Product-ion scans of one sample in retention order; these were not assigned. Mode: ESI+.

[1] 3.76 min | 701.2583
Mass = 81.034,95.049,131.083,175.069,181.047,182.029,183.096,187.075,199.070,241.160,245.136,256.174,285.082,293.133,293.177,307.073,343.092,355.150,359.157,360.170,427.171,699.232
height = 0.221,0.179,0.140,0.133,1.000,0.147,0.193,0.283,0.179,0.228,0.154,0.159,0.140,0.133,0.172,0.152,0.405,0.147,0.278,0.147,0.147,0.138

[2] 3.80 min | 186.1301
Mass = 128.946,141.054,163.116,167.104,169.120,181.124
height = 0.165,0.246,1.000,0.048,0.907,0.270

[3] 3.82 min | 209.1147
Mass = 105.033,149.059,163.116,209.116
height = 0.037,0.156,0.125,1.000

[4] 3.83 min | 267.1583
Mass = 95.083,97.065,109.101,135.080,153.090,171.118,185.152,188.147,191.107,203.067,249.147,249.224,250.148,251.160,264.048,265.135
height = 0.593,1.000,0.791,0.461,0.451,0.923,0.571,0.451,0.165,0.395,0.912,0.824,0.527,0.473,0.538,0.297

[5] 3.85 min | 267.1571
Mass = 109.065,149.093,160.118,207.093,210.818,217.073,217.192,233.151,240.133,249.114,249.149,250.210,251.158,263.097
height = 0.797,0.865,0.986,0.919,0.284,0.595,0.473,0.635,1.000,0.338,0.689,0.324,0.676,0.649

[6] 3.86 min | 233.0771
Mass = 97.097,149.135,181.974,191.138,215.118,217.003,221.031,233.075
height = 0.171,0.139,0.119,0.087,0.129,0.039,0.145,1.000

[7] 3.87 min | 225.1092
Mass = 109.062,151.041,177.045,184.093,189.090,189.123,207.150,225.106
height = 0.159,0.077,0.051,0.094,0.108,0.108,0.100,1.000

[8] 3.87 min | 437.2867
Mass = 133.024,139.051,181.105,183.105,223.130,233.079,233.108,235.173,239.241,251.128,296.060,315.153,321.179,321.248,325.077,335.178,338.171,419.280,420.241,435.237,435.278,437.286
height = 0.051,0.053,0.051,0.047,0.029,0.060,0.050,0.060,0.065,0.051,0.047,0.039,0.031,0.040,0.051,0.030,0.046,0.033,0.031,0.224,0.193,1.000

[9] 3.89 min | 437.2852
Mass = 123.073,137.057,177.111,191.063,203.037,203.145,209.116,227.130,234.192,237.112,251.157,275.155,291.112,314.147,351.135,365.204,372.159,396.188,435.196,435.241,435.281,437.289
height = 0.046,0.050,0.075,0.057,0.070,0.066,0.071,0.055,0.052,0.121,0.159,0.055,0.076,0.046,0.076,0.048,0.052,0.052,0.062,0.125,0.101,1.000

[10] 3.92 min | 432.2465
Mass = 124.114,135.083,169.047,192.072,229.104,235.091,239.068,244.160,245.146,257.184,258.117,269.167,277.224,293.209,314.186,343.262,360.249,377.231,413.332,414.227,415.254,432.251
height = 0.439,0.580,0.523,0.710,0.935,0.551,0.448,0.701,1.000,0.701,0.486,0.664,0.467,0.598,0.851,0.514,0.477,0.523,0.439,0.607,0.570,0.523

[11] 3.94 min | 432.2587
Mass = 93.067,99.043,124.080,150.098,183.100,188.115,209.087,212.094,217.145,223.106,237.083,241.104,244.145,245.138,275.197,373.199,375.180,396.230,413.199,414.086,414.249,415.224
height = 0.274,0.463,0.393,0.428,0.423,0.323,0.279,0.363,0.284,0.478,0.269,0.303,0.274,0.871,0.284,0.293,0.308,0.299,0.289,0.318,1.000,0.393

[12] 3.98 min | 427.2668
Mass = 121.100,123.047,143.102,193.092,199.143,209.080,209.120,223.097,264.152,268.166,273.145,273.182,294.218,301.064,337.203,366.148,386.188,393.262,394.199,411.212,425.244,427.267
height = 0.067,0.059,0.063,0.096,0.052,0.088,0.073,0.078,0.057,0.060,0.063,0.052,0.059,0.066,0.050,0.053,0.061,0.058,0.056,0.078,0.120,1.000

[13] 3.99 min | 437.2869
Mass = 109.098,156.075,165.055,183.100,236.130,252.132,256.155,261.145,265.151,267.154,273.090,275.200,283.141,292.165,313.113,357.073,357.142,376.146,417.272,435.223,435.261,437.286
height = 0.050,0.049,0.033,0.083,0.061,0.046,0.046,0.033,0.037,0.033,0.059,0.030,0.033,0.035,0.030,0.037,0.049,0.031,0.036,0.077,0.199,1.000

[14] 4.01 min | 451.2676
Mass = 109.058,139.049,165.131,178.061,217.151,224.086,235.127,241.115,261.221,268.035,309.123,317.175,331.176,335.178,349.214,389.197,393.223,431.273,435.243,437.119,449.259,451.265
height = 0.078,0.135,0.114,0.086,0.075,0.112,0.089,0.143,0.120,0.072,0.073,0.079,0.086,0.221,0.101,0.072,0.120,0.168,0.101,0.072,0.506,1.000

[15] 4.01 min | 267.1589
Mass = 97.099,139.110,164.058,197.018,197.120,231.171,233.230,249.769,251.169,261.061,267.156
height = 0.183,0.132,0.194,0.081,0.094,0.172,0.171,0.035,0.070,0.090,1.000

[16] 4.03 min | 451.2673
Mass = 149.086,152.061,167.065,183.105,192.101,196.111,207.102,225.106,242.101,275.144,291.160,309.169,335.182,337.200,349.247,377.189,383.100,416.079,433.245,449.208,449.250,451.264
height = 0.073,0.092,0.075,0.096,0.083,0.079,0.111,0.130,0.099,0.071,0.083,0.079,0.346,0.083,0.077,0.100,0.085,0.082,0.122,0.086,0.086,1.000

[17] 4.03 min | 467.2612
Mass = 97.104,115.073,121.044,127.078,159.076,175.034,189.132,251.124,251.167,252.124,269.134,273.186,289.086,293.123,337.090,346.224,358.181,439.861,449.261,451.280,465.252,467.262
height = 0.120,0.103,0.147,0.127,0.092,0.089,0.135,0.581,0.087,0.101,0.104,0.103,0.130,0.115,0.098,0.084,0.106,0.120,0.219,0.127,0.274,1.000

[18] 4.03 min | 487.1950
Mass = 107.055,145.063,147.081,150.056,177.052,178.061,191.068,245.076,261.106,291.097,293.111,320.113,325.142,326.149,377.127
height = 0.048,0.032,0.032,0.038,0.046,0.119,0.036,0.035,0.083,0.034,0.035,0.032,1.000,0.139,0.033

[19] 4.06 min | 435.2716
Mass = 157.084,165.092,167.070,171.109,180.037,213.114,227.133,231.123,245.132,251.116,284.129,312.179,335.183,384.214,401.229,415.274,417.067,419.229,430.352,433.220,433.260,435.271
height = 0.085,0.081,0.077,0.068,0.073,0.067,0.126,0.160,0.101,0.080,0.088,0.069,0.098,0.073,0.156,0.070,0.073,0.091,0.066,0.249,0.165,1.000

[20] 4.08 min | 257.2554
Mass = 101.060,117.052,129.057,140.110,163.074,173.152,180.183,200.177,212.203,214.753,229.214,240.210,240.229,257.258
height = 0.081,0.062,0.081,0.072,0.199,0.027,0.063,0.101,0.454,0.034,0.079,0.055,0.054,1.000

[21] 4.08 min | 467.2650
Mass = 121.038,123.035,135.118,153.072,167.071,173.134,187.083,208.085,209.103,233.107,249.112,251.128,265.095,269.166,274.143,291.156,292.156,303.072,338.123,403.231,465.273,467.268
height = 0.208,0.159,0.189,0.173,0.233,0.192,0.153,0.167,0.159,0.189,0.186,0.351,0.197,0.153,0.230,0.175,0.156,0.162,0.167,0.153,0.841,1.000

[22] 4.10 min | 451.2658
Mass = 123.079,127.075,191.076,239.085,246.141,247.127,251.133,251.172,256.121,299.102,309.170,322.231,335.183,350.208,364.229,375.220,393.228,395.129,435.189,448.277,449.245,451.265
height = 0.102,0.066,0.087,0.088,0.068,0.085,0.096,0.060,0.077,0.085,0.275,0.088,0.292,0.071,0.060,0.060,0.189,0.068,0.065,0.062,0.214,1.000

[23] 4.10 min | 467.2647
Mass = 83.051,141.089,161.096,177.113,193.127,251.120,261.117,262.143,281.142,287.122,291.154,292.085,293.135,297.176,302.111,309.167,385.214,393.191,432.306,464.218,465.239,467.265
height = 0.289,0.192,0.189,0.341,0.160,0.300,0.163,0.189,0.143,0.184,0.292,0.198,0.146,0.143,0.181,0.213,0.169,0.181,0.166,0.149,0.350,1.000

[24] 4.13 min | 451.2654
Mass = 112.051,121.040,142.097,166.064,231.155,247.137,249.151,265.083,267.121,271.192,275.204,278.136,292.164,309.171,332.134,351.131,351.172,375.206,391.211,431.247,449.262,451.269
height = 0.078,0.126,0.103,0.099,0.111,0.086,0.074,0.121,0.073,0.093,0.078,0.103,0.085,0.200,0.075,0.081,0.096,0.089,0.132,0.130,0.376,1.000

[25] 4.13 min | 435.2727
Mass = 137.056,153.170,181.048,183.065,191.147,242.076,253.098,275.199,283.292,305.125,321.170,333.209,335.185,364.245,417.155,417.258,417.302,418.263,419.241,433.203,433.255,435.271
height = 0.057,0.069,0.047,0.052,0.052,0.060,0.045,0.044,0.049,0.046,0.051,0.063,0.083,0.061,0.045,0.149,0.055,0.046,0.046,0.073,0.150,1.000

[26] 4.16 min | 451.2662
Mass = 151.107,169.113,195.064,211.136,237.111,249.114,251.127,267.168,271.134,276.210,278.153,293.224,305.172,350.112,391.208,393.225,413.229,416.270,417.289,449.180,449.246,451.263
height = 0.106,0.121,0.110,0.137,0.142,0.108,0.214,0.099,0.095,0.101,0.102,0.139,0.121,0.116,0.120,0.118,0.099,0.118,0.099,0.139,0.366,1.000

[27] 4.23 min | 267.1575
Mass = 123.120,169.091,190.138,191.131,193.081,207.201,209.116,219.127,221.026,221.187,231.136,231.184,249.153,263.081,267.156
height = 0.197,0.092,0.228,0.160,0.212,0.172,0.175,0.191,0.160,0.126,0.215,0.160,0.154,0.200,1.000

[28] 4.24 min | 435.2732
Mass = 95.087,174.071,241.051,245.152,249.147,257.125,285.115,287.105,296.165,317.185,321.163,359.179,369.230,383.072,389.202,405.198,416.187,417.181,418.159,433.248,433.279,435.278
height = 0.237,0.273,0.166,0.160,0.291,0.163,0.175,0.166,0.145,0.208,0.148,0.145,0.169,0.151,0.157,0.157,0.175,0.160,0.160,0.626,0.448,1.000

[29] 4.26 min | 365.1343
Mass = 133.077,155.113,166.095,167.070,168.073,175.111,205.075,207.098,211.141,249.146,265.142,267.119,271.168,333.132,337.169,341.181,342.181,347.223,349.226,363.173,363.211,365.135
height = 0.026,0.024,0.040,0.253,0.034,0.023,0.023,0.023,0.023,0.073,0.056,0.022,0.029,0.032,0.031,0.030,0.033,0.024,0.025,0.118,0.102,1.000

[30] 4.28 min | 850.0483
Mass = 117.069,191.075,232.922,236.954,246.911,248.915,276.122,280.197,299.927,319.931,325.104,335.956,351.225,369.273,373.247,381.133,450.937,563.979,675.985,808.006,809.006,850.048
height = 0.068,0.051,0.085,0.061,0.052,0.106,0.053,0.084,0.065,0.078,0.057,0.062,0.051,0.052,0.057,0.065,0.051,0.062,0.116,1.000,0.327,0.221

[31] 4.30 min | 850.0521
Mass = 83.046,157.096,165.091,167.106,169.094,207.067,227.934,299.930,342.210,365.241,431.937,543.954,579.233,611.810,655.973,675.982,807.902,808.004,808.993,809.034,847.326,850.056
height = 0.084,0.076,0.087,0.094,0.095,0.090,0.075,0.155,0.073,0.085,0.138,0.084,0.078,0.076,0.086,0.174,0.077,1.000,0.166,0.093,0.084,0.335

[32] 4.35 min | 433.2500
Mass = 171.104,181.053,190.111,205.104,227.129,245.136,246.152,261.138,261.192,263.173,269.149,293.139,312.159,317.172,373.243,397.206,415.231,416.234,417.247,430.151,431.232,433.245
height = 0.120,0.119,0.096,0.109,0.474,0.377,0.101,0.096,0.103,0.113,0.107,0.099,0.126,0.105,0.119,0.379,1.000,0.103,0.109,0.105,0.126,0.474

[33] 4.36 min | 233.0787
Mass = 123.122,126.978,154.092,157.993,163.108,178.019,181.145,212.153,233.075
height = 0.313,0.309,0.270,0.235,0.191,0.222,0.313,0.387,1.000

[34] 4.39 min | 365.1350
Mass = 93.029,99.042,163.116,167.073,204.076,225.050,245.160,275.133,280.122,311.220,315.101,326.032,341.180,341.231,345.146,345.244,347.176,349.200,363.213,363.248,365.135
height = 0.091,0.060,0.091,0.277,0.111,0.076,0.076,0.047,0.087,0.070,0.072,0.114,0.039,0.117,0.117,0.054,0.023,0.074,0.148,0.062,1.000

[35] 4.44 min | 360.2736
Mass = 112.113,150.071,150.106,163.078,173.128,188.122,251.197,257.122,300.091,301.171,301.194,308.221,308.246,313.210,317.182,321.174,340.127,341.251,343.925,357.212,358.242,360.277
height = 0.058,0.073,0.064,0.204,0.037,0.067,0.067,0.066,0.039,0.041,0.071,0.048,0.069,0.069,0.041,0.052,0.052,0.043,0.043,0.038,0.051,1.000

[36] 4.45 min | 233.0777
Mass = 101.056,181.125,197.144,215.167
height = 1.000,0.697,0.515,0.894

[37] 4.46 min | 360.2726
Mass = 101.062,125.021,150.064,158.104,163.076,189.128,191.144,210.928,231.096,243.119,249.081,251.122,261.148,325.199,340.205,341.187,343.153,356.037,358.164,358.240,358.275,360.273
height = 0.203,0.133,0.245,0.213,0.560,0.276,0.199,0.171,0.206,0.136,0.203,0.168,0.252,0.182,0.238,0.178,0.154,0.175,0.147,0.150,0.136,1.000

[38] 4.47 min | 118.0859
Mass = 117.956,118.086,118.217,118.431,118.500
height = 0.041,1.000,0.067,0.067,0.047

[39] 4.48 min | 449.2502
Mass = 105.066,123.037,156.077,162.115,175.114,193.124,209.132,221.082,223.131,231.143,233.075,237.145,250.162,277.107,292.214,318.132,329.187,393.229,411.254,425.156,447.242,449.255
height = 0.127,0.127,0.262,0.131,0.143,0.181,0.123,0.150,0.179,0.166,0.127,0.220,0.125,0.146,0.119,0.116,0.121,0.114,0.146,0.133,0.251,1.000

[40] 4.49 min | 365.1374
Mass = 95.084,149.133,167.077,173.126,177.088,181.080,183.103,197.114,211.137,217.183,218.143,238.184,269.230,272.163,303.202,308.204,319.981,328.143,343.087,344.992,363.255,365.139
height = 0.359,0.214,0.179,0.103,0.110,0.203,0.234,0.128,0.197,0.141,0.193,0.114,0.283,0.193,0.241,0.131,0.183,0.193,0.245,0.090,0.128,1.000

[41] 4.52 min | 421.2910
Mass = 95.050,99.075,113.040,127.145,161.097,169.089,170.021,188.118,203.069,219.135,234.130,235.112,240.141,270.068,293.178,295.181,361.243,370.250,403.294,419.240,419.273,421.293
height = 0.091,0.069,0.122,0.079,0.095,0.097,0.072,0.089,0.079,0.068,0.083,0.068,0.079,0.069,0.073,0.068,0.073,0.076,0.152,0.085,0.091,1.000

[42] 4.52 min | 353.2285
Mass = 95.085,105.068,113.056,117.936,136.089,147.046,155.104,167.102,231.136,235.203,249.034,278.154,290.222,291.157,295.179,333.190,337.190,339.267,351.167,351.220,351.261,353.227
height = 0.206,0.194,0.185,0.143,0.161,0.257,0.245,0.191,0.146,0.182,0.155,0.155,0.173,0.173,0.227,0.167,0.209,0.170,0.352,0.713,0.248,1.000

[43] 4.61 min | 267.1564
Mass = 109.101,209.116,227.195,233.157,249.142,251.193,267.154
height = 0.136,0.084,0.048,0.122,0.078,0.220,1.000

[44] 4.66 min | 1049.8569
Mass = 126.051,143.088,159.082,237.076,240.230,241.224,246.151,262.212,299.064,307.272,308.278,343.298,344.296,365.275,366.286,381.131,381.237,413.247,523.972,707.561,708.572,709.577
height = 0.107,0.077,0.069,0.069,0.607,0.158,0.075,0.113,0.073,0.420,0.089,0.166,0.068,1.000,0.155,0.073,0.075,0.069,0.089,0.464,0.217,0.072

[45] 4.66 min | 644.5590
Mass = 167.075,174.098,177.051,227.128,240.231,241.234,242.235,261.114,284.254,299.094,302.277,303.272,333.210,343.047,343.294,344.303,353.233,365.271,366.291,417.165,437.265,601.369
height = 0.041,0.032,0.036,0.034,0.925,0.230,0.085,0.052,0.036,0.035,0.038,0.032,0.036,0.038,1.000,0.148,0.064,0.060,0.040,0.034,0.044,0.033

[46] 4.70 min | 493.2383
Mass = 99.047,119.087,167.106,181.104,209.156,211.131,213.172,245.130,249.109,250.114,257.163,265.143,305.172,311.125,413.239,430.238,432.000,473.294,477.299,491.249,491.289,493.240
height = 0.090,0.119,0.133,0.090,0.104,0.087,0.097,0.090,0.111,0.102,0.128,0.156,0.092,0.116,0.099,0.087,0.150,0.100,0.128,0.114,0.189,1.000

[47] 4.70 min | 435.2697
Mass = 133.085,181.117,183.103,191.070,224.966,241.181,245.974,247.145,296.723,299.169,309.169,309.198,345.249,365.269,375.252,389.225,391.246,399.228,415.260,417.252,433.255,435.268
height = 0.102,0.106,0.091,0.097,0.090,0.091,0.117,0.121,0.121,0.154,0.101,0.079,0.183,0.121,0.082,0.117,0.095,0.079,0.091,0.218,0.351,1.000

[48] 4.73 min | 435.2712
Mass = 151.075,177.089,197.104,215.179,216.120,227.131,237.138,243.105,261.163,272.125,273.166,295.162,295.197,319.199,326.168,377.221,379.253,389.290,403.232,415.241,433.260,435.274
height = 0.107,0.134,0.101,0.118,0.141,0.128,0.095,0.103,0.172,0.107,0.124,0.132,0.093,0.114,0.126,0.149,0.107,0.095,0.093,0.103,0.194,1.000

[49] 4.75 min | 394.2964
Mass = 97.066,104.071,117.067,167.085,168.037,171.113,176.115,179.112,184.072,190.958,207.098,224.235,253.158,283.205,291.056,351.176,375.225,375.266,377.228,377.265,378.274,394.293
height = 0.207,0.182,0.232,0.199,0.146,0.166,0.135,0.224,0.177,0.146,0.185,0.168,0.138,0.127,0.127,0.135,0.215,0.138,0.127,0.293,0.157,1.000

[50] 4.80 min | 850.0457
Mass = 232.912,245.934,246.916,319.938,320.906,340.933,370.977,431.945,472.939,543.968,563.963,675.973,696.002,807.995,809.002
height = 0.031,0.047,0.032,0.075,0.036,0.034,0.030,0.046,0.041,0.032,0.053,0.086,0.051,1.000,0.134

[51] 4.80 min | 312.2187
Mass = 99.039,115.073,134.065,135.113,160.102,162.065,163.072,176.062,179.105,198.116,211.171,229.062,229.195,235.171,236.082,253.106,257.188,293.164,293.207,294.211,295.229,310.151
height = 0.369,0.266,0.221,0.236,0.221,0.293,0.426,0.221,0.224,0.262,0.251,0.262,0.285,0.259,0.346,0.281,0.418,0.243,0.612,0.255,0.262,1.000

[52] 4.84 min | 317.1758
Mass = 85.094,126.100,149.051,150.066,159.116,165.060,185.137,193.090,207.103,235.116,251.198,272.242,275.209,279.177,279.225,282.279,299.162,300.201,315.125,317.178
height = 0.197,0.173,0.146,0.316,0.132,0.151,0.154,0.103,0.097,0.043,0.114,0.049,0.200,0.143,0.176,0.135,1.000,0.168,0.130,0.859

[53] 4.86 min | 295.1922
Mass = 85.098,107.086,125.140,131.092,137.093,137.136,161.128,167.141,177.166,179.141,195.194,196.183,201.163,208.099,236.150,237.098,255.241,259.070,259.205,277.208,278.213,279.228
height = 0.291,0.312,0.325,0.249,0.321,0.502,0.253,0.236,1.000,0.401,0.249,0.232,0.240,0.354,0.371,0.257,0.291,0.245,0.443,0.325,0.401,0.236

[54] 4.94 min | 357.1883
Mass = 254.248,255.249,256.252,341.248
height = 1.000,0.106,0.031,0.051

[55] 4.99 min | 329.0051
Mass = 93.071,98.984,130.048,147.119,162.064,169.086,173.134,174.995,175.140,176.993,177.999,178.165,194.000,197.120,250.998,252.192,252.990,268.239,293.208,310.273,311.224,327.197
height = 0.295,0.910,0.791,0.250,0.221,0.238,0.271,1.000,0.316,0.353,0.508,0.221,0.221,0.238,0.553,0.275,0.389,0.303,0.246,0.242,0.307,0.213

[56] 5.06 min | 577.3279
Mass = 109.064,139.050,183.100,195.097,210.154,256.114,263.125,275.114,283.008,317.177,325.130,333.215,351.203,375.266,393.206,411.178,476.301,519.317,527.392,532.338,575.330,577.321
height = 0.076,0.086,0.080,0.081,0.078,0.086,0.086,0.082,0.076,0.078,0.107,0.169,0.077,0.105,0.103,0.084,0.086,0.130,0.081,0.103,0.220,1.000

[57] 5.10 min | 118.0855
Mass = 118.086,118.120
height = 1.000,0.213

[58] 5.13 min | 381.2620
Mass = 165.065,201.152,216.058,222.147,227.053,231.140,241.154,249.146,249.182,285.106,289.176,298.040,322.163,331.215,342.131,374.177,379.093,379.211,379.236,381.257
height = 0.057,0.075,0.080,0.066,0.050,0.044,0.040,0.061,0.045,0.055,0.061,0.034,0.063,0.035,0.049,0.041,0.067,0.078,0.061,1.000

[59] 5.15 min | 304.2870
Mass = 97.104,99.111,111.112,127.110,140.151,161.092,175.098,223.128,251.153,257.165,259.126,264.200,267.166,269.257,281.099,285.252,286.260,304.286
height = 0.135,0.110,0.196,0.168,0.122,0.112,0.075,0.166,0.080,0.106,0.097,0.038,0.091,0.035,0.090,0.091,0.046,1.000

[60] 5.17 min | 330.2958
Mass = 83.048,95.088,104.071,139.074,148.989,149.054,183.106,183.173,198.183,199.169,228.232,249.267,253.048,264.261,293.204,294.280,311.216,313.246,313.933,314.269,328.226,330.297
height = 0.219,0.152,0.136,0.144,0.437,0.232,0.197,0.139,0.136,0.123,0.277,0.179,0.141,0.192,0.136,1.000,0.163,0.187,0.136,0.315,0.147,0.288

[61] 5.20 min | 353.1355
Mass = 140.076,149.133,155.072,155.108,163.073,167.113,171.123,173.123,179.123,183.100,183.133,183.170,184.176,191.137,209.149,225.156,259.170,300.210,316.129,319.257,331.305,353.136
height = 0.218,0.151,0.176,0.121,0.148,0.151,0.185,0.130,0.176,0.158,0.161,0.224,0.255,0.146,0.197,0.133,0.203,0.164,0.146,0.167,0.161,1.000

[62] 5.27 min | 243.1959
Mass = 83.053,95.088,96.090,111.077,121.099,137.097,153.084,179.073,179.177,197.186,207.176,224.178,225.183,227.206,228.127,243.198
height = 0.117,0.207,0.112,0.106,0.092,0.174,0.045,0.083,0.089,0.064,0.095,0.173,0.069,0.081,0.049,1.000

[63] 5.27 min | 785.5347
Mass = 123.077,125.097,152.049,183.103,223.131,266.112,268.265,295.178,310.205,311.089,315.199,366.246,371.326,372.330,435.234,475.232,476.259,573.308,576.325,587.349,783.424,783.471
height = 0.158,0.220,0.202,0.226,0.146,0.173,1.000,0.214,0.173,0.196,0.220,0.170,0.298,0.339,0.205,0.214,0.244,0.185,0.161,0.176,0.146,0.164

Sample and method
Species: Homo sapiens
Mass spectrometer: maXis
Preparation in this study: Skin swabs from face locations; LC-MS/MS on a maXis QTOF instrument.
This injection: material: facial skin swab; time: day 1, 8 hours after first use; treatment: Colgate facial cleanser
Study: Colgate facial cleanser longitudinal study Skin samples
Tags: Facial cleanser, skin, temporal
